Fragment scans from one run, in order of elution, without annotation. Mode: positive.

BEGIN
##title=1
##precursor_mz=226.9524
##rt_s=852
No. | peak_mz | I(rel)
1 | 100.076 | 0.83
2 | 111.115 | 0.78
3 | 158.101 | 0.95
4 | 158.965 | 0.40
5 | 184.163 | 0.68
6 | 187.116 | 0.95
7 | 199.120 | 0.98
8 | 210.102 | 0.92
9 | 211.116 | 0.84
10 | 225.146 | 0.67
11 | 225.176 | 1.00
END

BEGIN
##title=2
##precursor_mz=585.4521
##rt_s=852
No. | peak_mz | I(rel)
1 | 136.112 | 0.08
2 | 148.114 | 0.05
3 | 150.128 | 0.64
4 | 172.115 | 0.05
5 | 189.172 | 0.06
6 | 236.071 | 0.05
7 | 379.921 | 0.07
8 | 448.952 | 0.06
9 | 529.397 | 0.10
10 | 545.891 | 0.07
11 | 547.473 | 0.05
12 | 582.419 | 0.07
13 | 582.510 | 0.07
14 | 582.588 | 0.06
15 | 583.432 | 0.10
16 | 583.502 | 0.06
17 | 583.598 | 0.05
18 | 585.452 | 1.00
END

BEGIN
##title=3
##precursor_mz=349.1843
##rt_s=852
No. | peak_mz | I(rel)
1 | 167.992 | 0.06
2 | 183.988 | 0.06
3 | 234.127 | 0.04
4 | 235.106 | 0.04
5 | 243.091 | 0.05
6 | 245.814 | 0.03
7 | 281.902 | 0.03
8 | 303.138 | 0.06
9 | 324.235 | 0.05
10 | 347.134 | 0.05
11 | 347.193 | 0.05
12 | 347.260 | 0.05
13 | 347.323 | 0.06
14 | 349.184 | 1.00
END

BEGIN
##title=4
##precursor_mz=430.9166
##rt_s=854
No. | peak_mz | I(rel)
1 | 116.053 | 0.06
2 | 129.994 | 0.06
3 | 135.103 | 0.05
4 | 150.133 | 0.05
5 | 158.964 | 0.10
6 | 187.953 | 0.05
7 | 205.121 | 0.04
8 | 226.953 | 0.27
9 | 227.034 | 0.06
10 | 263.084 | 0.04
11 | 371.239 | 0.06
12 | 390.371 | 1.00
13 | 391.375 | 0.30
14 | 392.383 | 0.05
15 | 428.300 | 0.05
16 | 428.419 | 0.10
17 | 429.338 | 0.06
18 | 429.380 | 0.08
END

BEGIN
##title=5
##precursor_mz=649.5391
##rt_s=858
No. | peak_mz | I(rel)
1 | 150.128 | 0.32
2 | 151.136 | 0.07
3 | 264.270 | 0.06
4 | 282.275 | 0.05
5 | 309.989 | 0.04
6 | 323.250 | 0.16
7 | 324.262 | 0.05
8 | 359.215 | 0.13
9 | 361.236 | 0.07
10 | 607.483 | 0.05
11 | 609.416 | 0.07
12 | 611.439 | 0.05
13 | 611.522 | 0.04
14 | 646.609 | 0.06
15 | 647.458 | 0.05
16 | 647.515 | 0.10
17 | 647.620 | 0.07
18 | 649.539 | 1.00
END

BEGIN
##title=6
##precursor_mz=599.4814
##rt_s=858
No. | peak_mz | I(rel)
1 | 150.128 | 1.00
2 | 172.119 | 0.12
3 | 205.040 | 0.21
4 | 226.951 | 0.12
5 | 285.230 | 0.12
6 | 393.178 | 0.18
7 | 531.462 | 0.11
8 | 557.366 | 0.10
9 | 559.410 | 0.12
10 | 559.476 | 0.16
11 | 561.418 | 0.10
12 | 596.472 | 0.12
13 | 596.523 | 0.25
14 | 596.899 | 0.10
15 | 597.314 | 0.15
16 | 597.465 | 0.79
17 | 597.500 | 0.48
18 | 599.477 | 0.62
END

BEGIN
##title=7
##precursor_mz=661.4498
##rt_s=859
No. | peak_mz | I(rel)
1 | 136.112 | 0.22
2 | 150.128 | 0.83
3 | 151.131 | 0.27
4 | 162.109 | 0.16
5 | 252.147 | 0.18
6 | 261.212 | 0.21
7 | 301.218 | 0.19
8 | 328.199 | 0.20
9 | 509.456 | 0.16
10 | 621.501 | 0.23
11 | 631.927 | 0.28
12 | 645.763 | 0.16
13 | 654.028 | 0.19
14 | 658.614 | 0.28
15 | 659.425 | 0.17
16 | 659.482 | 0.27
17 | 659.553 | 0.35
18 | 661.449 | 1.00
END

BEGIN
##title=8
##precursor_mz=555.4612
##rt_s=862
No. | peak_mz | I(rel)
1 | 116.109 | 0.03
2 | 150.128 | 0.04
3 | 276.104 | 0.03
4 | 344.240 | 0.03
5 | 369.240 | 0.04
6 | 486.352 | 0.03
7 | 513.405 | 0.05
8 | 515.422 | 0.03
9 | 516.444 | 0.03
10 | 517.338 | 0.03
11 | 517.442 | 0.08
12 | 552.379 | 0.04
13 | 552.552 | 0.04
14 | 552.637 | 0.07
15 | 553.400 | 0.04
16 | 553.553 | 0.09
17 | 553.626 | 0.03
18 | 555.458 | 1.00
END

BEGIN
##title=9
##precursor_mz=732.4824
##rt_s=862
No. | peak_mz | I(rel)
1 | 150.127 | 0.43
2 | 226.952 | 0.09
3 | 338.152 | 0.08
4 | 358.324 | 0.06
5 | 562.470 | 0.07
6 | 589.553 | 0.15
7 | 698.485 | 1.00
8 | 698.986 | 0.93
9 | 699.490 | 0.54
10 | 699.993 | 0.16
11 | 700.493 | 0.07
12 | 700.927 | 0.06
13 | 729.393 | 0.15
14 | 729.978 | 0.09
15 | 730.347 | 0.07
16 | 730.568 | 0.08
17 | 730.614 | 0.08
18 | 732.480 | 0.12
END

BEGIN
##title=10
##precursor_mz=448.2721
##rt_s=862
No. | peak_mz | I(rel)
1 | 135.002 | 0.10
2 | 137.142 | 0.12
3 | 150.128 | 0.09
4 | 167.995 | 0.88
5 | 170.992 | 0.09
6 | 198.130 | 0.09
7 | 226.951 | 0.12
8 | 291.193 | 0.09
9 | 378.324 | 0.08
10 | 381.297 | 0.09
11 | 405.026 | 0.11
12 | 407.323 | 0.12
13 | 407.367 | 0.08
14 | 445.341 | 0.29
15 | 445.479 | 0.08
16 | 446.355 | 0.18
17 | 446.363 | 0.27
18 | 448.268 | 1.00
END

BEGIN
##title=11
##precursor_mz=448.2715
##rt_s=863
No. | peak_mz | I(rel)
1 | 107.091 | 0.10
2 | 134.004 | 0.10
3 | 140.141 | 0.10
4 | 150.131 | 0.26
5 | 167.995 | 0.90
6 | 168.994 | 0.10
7 | 226.951 | 0.22
8 | 300.165 | 0.11
9 | 329.307 | 0.10
10 | 336.880 | 0.11
11 | 408.323 | 0.14
12 | 409.354 | 0.11
13 | 423.273 | 0.11
14 | 432.366 | 0.10
15 | 445.350 | 0.10
16 | 446.193 | 0.11
17 | 446.369 | 0.29
18 | 448.270 | 1.00
END

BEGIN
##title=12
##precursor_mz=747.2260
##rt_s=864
No. | peak_mz | I(rel)
1 | 116.053 | 0.23
2 | 128.142 | 0.11
3 | 135.002 | 0.39
4 | 150.126 | 0.34
5 | 151.130 | 0.15
6 | 172.115 | 0.73
7 | 173.120 | 0.17
8 | 226.950 | 0.13
9 | 243.162 | 0.13
10 | 270.975 | 0.13
11 | 343.170 | 0.15
12 | 464.964 | 0.15
13 | 544.180 | 0.13
14 | 743.596 | 0.14
15 | 743.654 | 0.17
16 | 744.537 | 0.17
17 | 745.555 | 0.94
18 | 747.222 | 1.00
END

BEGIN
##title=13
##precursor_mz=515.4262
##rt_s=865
No. | peak_mz | I(rel)
1 | 150.130 | 0.36
2 | 172.117 | 0.28
3 | 205.104 | 0.27
4 | 206.895 | 0.31
5 | 226.961 | 0.30
6 | 283.267 | 0.28
7 | 284.266 | 0.26
8 | 311.009 | 0.26
9 | 376.955 | 0.26
10 | 449.391 | 0.25
11 | 451.281 | 0.46
12 | 471.338 | 0.37
13 | 471.367 | 0.26
14 | 513.385 | 0.43
15 | 513.424 | 0.63
16 | 513.504 | 0.82
17 | 513.530 | 0.49
18 | 515.426 | 1.00
END

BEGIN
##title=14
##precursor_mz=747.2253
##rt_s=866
No. | peak_mz | I(rel)
1 | 109.063 | 0.17
2 | 116.051 | 0.76
3 | 134.999 | 0.26
4 | 150.126 | 0.99
5 | 158.965 | 0.24
6 | 172.115 | 1.00
7 | 226.953 | 0.23
8 | 270.977 | 0.35
9 | 350.941 | 0.18
10 | 432.995 | 0.20
11 | 445.433 | 0.17
12 | 457.339 | 0.20
13 | 474.944 | 0.25
14 | 744.382 | 0.28
15 | 745.378 | 0.25
16 | 745.556 | 0.69
17 | 745.671 | 0.19
18 | 747.223 | 0.89
END

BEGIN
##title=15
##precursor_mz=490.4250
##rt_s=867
No. | peak_mz | I(rel)
1 | 177.060 | 0.08
2 | 195.057 | 0.13
3 | 205.135 | 0.14
4 | 226.952 | 0.22
5 | 242.282 | 0.12
6 | 352.900 | 0.08
7 | 354.891 | 0.08
8 | 424.384 | 0.09
9 | 424.921 | 0.09
10 | 445.357 | 0.10
11 | 446.340 | 0.11
12 | 447.360 | 0.12
13 | 448.366 | 0.11
14 | 449.372 | 0.12
15 | 450.369 | 0.10
16 | 487.416 | 0.12
17 | 488.428 | 0.15
18 | 490.425 | 1.00
END

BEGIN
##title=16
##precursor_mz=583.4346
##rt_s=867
No. | peak_mz | I(rel)
1 | 136.113 | 0.15
2 | 150.127 | 1.00
3 | 243.938 | 0.10
4 | 336.935 | 0.13
5 | 362.933 | 0.12
6 | 417.256 | 0.10
7 | 439.138 | 0.13
8 | 539.430 | 0.18
9 | 540.431 | 0.11
10 | 541.426 | 0.22
11 | 564.256 | 0.10
12 | 580.411 | 0.11
13 | 580.584 | 0.18
14 | 581.380 | 0.13
15 | 581.424 | 0.24
16 | 581.462 | 0.18
17 | 581.580 | 0.11
18 | 583.433 | 0.81
END

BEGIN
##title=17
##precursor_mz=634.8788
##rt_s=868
No. | peak_mz | I(rel)
1 | 135.102 | 0.08
2 | 150.127 | 1.00
3 | 151.135 | 0.14
4 | 205.192 | 0.08
5 | 226.952 | 0.25
6 | 325.217 | 0.08
7 | 362.924 | 0.14
8 | 430.914 | 0.22
9 | 498.896 | 0.08
10 | 570.456 | 0.09
11 | 591.448 | 0.08
12 | 593.430 | 0.07
13 | 609.401 | 0.08
14 | 631.534 | 0.10
15 | 631.605 | 0.14
16 | 632.415 | 0.08
17 | 632.515 | 0.08
18 | 632.617 | 0.15
END

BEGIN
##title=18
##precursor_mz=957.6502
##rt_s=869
No. | peak_mz | I(rel)
1 | 117.046 | 0.12
2 | 150.126 | 0.17
3 | 226.951 | 0.30
4 | 373.147 | 0.13
5 | 376.225 | 0.13
6 | 388.861 | 0.18
7 | 430.918 | 0.22
8 | 484.930 | 0.11
9 | 488.421 | 0.11
10 | 532.463 | 0.17
11 | 589.502 | 0.11
12 | 634.874 | 0.12
13 | 646.324 | 0.20
14 | 647.344 | 0.11
15 | 790.549 | 0.12
16 | 955.637 | 0.12
17 | 955.743 | 0.12
18 | 957.641 | 1.00
END

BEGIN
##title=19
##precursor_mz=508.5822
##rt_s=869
No. | peak_mz | I(rel)
1 | 184.887 | 0.07
2 | 226.216 | 0.08
3 | 244.228 | 0.14
4 | 254.015 | 0.07
5 | 254.248 | 0.26
6 | 254.278 | 0.08
7 | 281.107 | 0.08
8 | 282.275 | 0.27
9 | 300.285 | 0.12
10 | 310.304 | 0.11
11 | 435.201 | 0.08
12 | 465.379 | 0.10
13 | 467.325 | 0.13
14 | 469.351 | 0.09
15 | 471.368 | 0.08
16 | 506.400 | 0.09
17 | 506.467 | 0.29
18 | 508.582 | 1.00
END

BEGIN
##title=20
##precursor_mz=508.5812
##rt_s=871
No. | peak_mz | I(rel)
1 | 167.992 | 0.09
2 | 226.952 | 0.12
3 | 227.229 | 0.08
4 | 252.261 | 0.09
5 | 254.248 | 0.25
6 | 272.258 | 0.13
7 | 282.280 | 0.39
8 | 300.288 | 0.15
9 | 310.310 | 0.08
10 | 328.318 | 0.08
11 | 338.345 | 0.24
12 | 465.373 | 0.09
13 | 469.346 | 0.21
14 | 470.350 | 0.10
15 | 505.445 | 0.15
16 | 506.432 | 0.13
17 | 506.477 | 0.26
18 | 508.581 | 1.00
END

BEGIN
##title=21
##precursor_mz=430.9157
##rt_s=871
No. | peak_mz | I(rel)
1 | 148.115 | 0.08
2 | 150.126 | 0.12
3 | 152.147 | 0.08
4 | 158.963 | 0.43
5 | 215.073 | 0.08
6 | 226.953 | 1.00
7 | 227.956 | 0.13
8 | 235.039 | 0.11
9 | 236.065 | 0.08
10 | 294.947 | 0.07
11 | 311.295 | 0.07
12 | 362.937 | 0.07
13 | 391.129 | 0.07
14 | 405.319 | 0.06
15 | 428.316 | 0.06
16 | 428.444 | 0.08
17 | 429.310 | 0.09
18 | 429.373 | 0.07
END

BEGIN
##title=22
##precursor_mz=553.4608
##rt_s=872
No. | peak_mz | I(rel)
1 | 150.126 | 0.14
2 | 151.129 | 0.08
3 | 158.965 | 0.08
4 | 172.114 | 0.09
5 | 216.924 | 0.09
6 | 226.955 | 0.13
7 | 282.286 | 0.10
8 | 298.343 | 0.08
9 | 420.886 | 0.11
10 | 495.590 | 0.09
11 | 511.377 | 0.09
12 | 537.906 | 0.08
13 | 550.540 | 0.13
14 | 550.628 | 0.72
15 | 550.681 | 0.18
16 | 551.541 | 0.12
17 | 551.637 | 0.69
18 | 553.461 | 1.00
END

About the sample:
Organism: Actinomyces odontolyticus
Instrument: maXis
Preparation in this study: Biofilm ethyl acetate extraction, then acetonitrile/methanol; UHPLC Kinetex C18 with maXis qTOF, positive ESI, m/z 100-2000, data-dependent MS/MS.
Material: biofilm extract
Dataset: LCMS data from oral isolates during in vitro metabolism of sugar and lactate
